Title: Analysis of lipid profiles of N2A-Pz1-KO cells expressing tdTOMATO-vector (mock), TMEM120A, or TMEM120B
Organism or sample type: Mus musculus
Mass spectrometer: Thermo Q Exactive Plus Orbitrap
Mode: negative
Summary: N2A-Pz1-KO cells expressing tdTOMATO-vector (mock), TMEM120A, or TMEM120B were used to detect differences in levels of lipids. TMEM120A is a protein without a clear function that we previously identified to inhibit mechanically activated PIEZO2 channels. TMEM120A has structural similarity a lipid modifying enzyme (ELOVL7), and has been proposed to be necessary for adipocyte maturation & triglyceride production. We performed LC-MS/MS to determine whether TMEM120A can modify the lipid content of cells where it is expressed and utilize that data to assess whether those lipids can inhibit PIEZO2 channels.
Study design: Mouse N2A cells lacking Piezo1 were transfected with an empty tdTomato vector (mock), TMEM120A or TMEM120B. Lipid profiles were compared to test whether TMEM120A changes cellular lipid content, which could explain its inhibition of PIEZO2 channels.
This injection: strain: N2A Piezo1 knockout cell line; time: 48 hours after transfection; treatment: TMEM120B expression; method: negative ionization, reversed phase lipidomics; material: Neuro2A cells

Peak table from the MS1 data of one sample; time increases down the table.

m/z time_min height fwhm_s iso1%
554.0069 22.18 1.6e5 12 -
364.9787 22.18 1.3e5 17 -
605.0038 22.18 1.1e5 10 -
636.0098 22.18 1.0e5 12 -
341.1087 22.18 8.7e4 17 -
718.0143 22.18 7.7e4 10 -
769.0126 22.18 6.9e4 9 -
681.0371 22.18 6.2e4 9 -
532.0479 22.18 5.7e4 17 -
210.0384 22.18 5.0e4 14 -
613.0484 22.19 2.6e5 12 -
526.9875 22.19 2.0e5 13 -
225.9946 22.19 1.5e5 271 -
430.0319 22.19 5.8e4 10 -
472.0036 22.20 2.3e5 17 16
695.0525 22.20 1.6e5 11 24
523.0007 22.20 1.3e5 11 -
717.0445 22.20 6.1e4 8 -
859.0608 22.20 5.0e4 11 -
497.0015 22.20 4.6e4 9 -
444.9847 22.21 3.1e5 13 13
675.0251 22.21 1.7e5 9 -
690.9957 22.21 1.3e5 9 -
483.1330 22.21 1.1e5 11 -
227.0540 22.21 1.1e5 12 -
865.0323 22.21 1.0e5 9 -
634.9937 22.21 9.8e4 9 -
961.0518 22.21 8.3e4 8 -
773.0004 22.21 7.2e4 11 36
528.9843 22.21 6.5e4 10 -
579.0048 22.21 6.0e4 12 -
775.0493 22.21 4.6e4 7 -
783.0281 22.22 1.9e5 10 -
401.1300 22.22 1.8e5 16 -
608.9908 22.22 1.3e5 12 25
757.0294 22.22 1.1e5 9 -
348.0287 22.22 6.7e4 12 -
266.0258 22.22 5.6e4 12 -
799.0017 22.22 5.4e4 8 -
209.0044 22.22 3.1e5 11 -
731.0133 22.22 2.1e5 8 26
947.0366 22.22 5.0e4 9 -
879.0478 22.23 1.7e5 9 31
440.9979 22.23 1.1e5 11 -
611.0413 22.23 1.1e5 10 -
687.0085 22.23 1.0e5 10 -
716.9978 22.23 9.6e4 8 -
839.0333 22.23 6.8e4 7 -
743.0116 22.23 6.0e4 9 -
447.0347 22.24 3.6e5 11 21
593.0203 22.24 2.1e5 8 18
358.9947 22.24 1.1e5 11 -
702.0275 22.24 9.1e4 8 -
276.9917 22.24 8.4e4 12 -
895.0217 22.24 5.6e4 7 -
693.0452 22.24 5.5e4 12 48
402.0370 22.25 1.3e5 8 -
552.9901 22.25 1.2e5 9 -
470.9874 22.25 1.2e5 8 -
566.0432 22.25 7.6e4 7 26
306.9812 22.25 7.0e4 9 -
433.0191 22.25 6.9e4 5 -
894.6238 22.25 6.6e4 9 52
648.0463 22.25 5.5e4 10 -
204.9403 22.25 4.8e4 10 -
892.5325 22.25 4.6e4 9 53
813.0177 22.26 1.1e5 7 29
484.0399 22.26 1.0e5 6 -
528.9571 22.26 8.4e4 7 -
845.6147 22.26 7.5e4 15 31
661.0078 22.26 6.8e4 10 -
649.0092 22.27 3.0e5 8 19
282.9482 22.27 2.3e5 6 -
511.0172 22.27 1.7e5 10 18
320.0339 22.27 1.6e5 6 -
529.0375 22.27 1.6e5 10 31
364.9512 22.27 1.6e5 6 -
238.0309 22.27 1.2e5 6 -
810.5288 22.27 1.2e5 7 47
446.9543 22.27 1.1e5 7 -
388.9843 22.27 9.0e4 10 -
610.9607 22.27 5.8e4 8 -
342.0781 22.27 5.2e4 7 -
866.5926 22.27 4.7e4 7 55
791.0267 22.27 4.6e4 9 -
838.5646 22.27 4.5e4 15 -
200.9452 22.28 2.3e5 6 -
238.9940 22.28 1.7e5 8 -
260.0751 22.28 1.0e5 7 -
220.9907 22.28 7.9e4 9 -
369.9973 22.28 7.6e4 24 -
400.9985 22.28 4.9e4 6 -
203.0232 22.29 3.0e5 3 -
844.6116 22.29 1.2e5 16 -
284.0290 22.29 8.3e4 11 -
709.0228 22.29 6.5e4 15 -
343.9945 22.29 4.8e4 13 -
627.0188 22.29 8.5e4 20 -
873.6457 22.29 7.7e4 19 -
300.0095 22.29 6.9e4 4 -
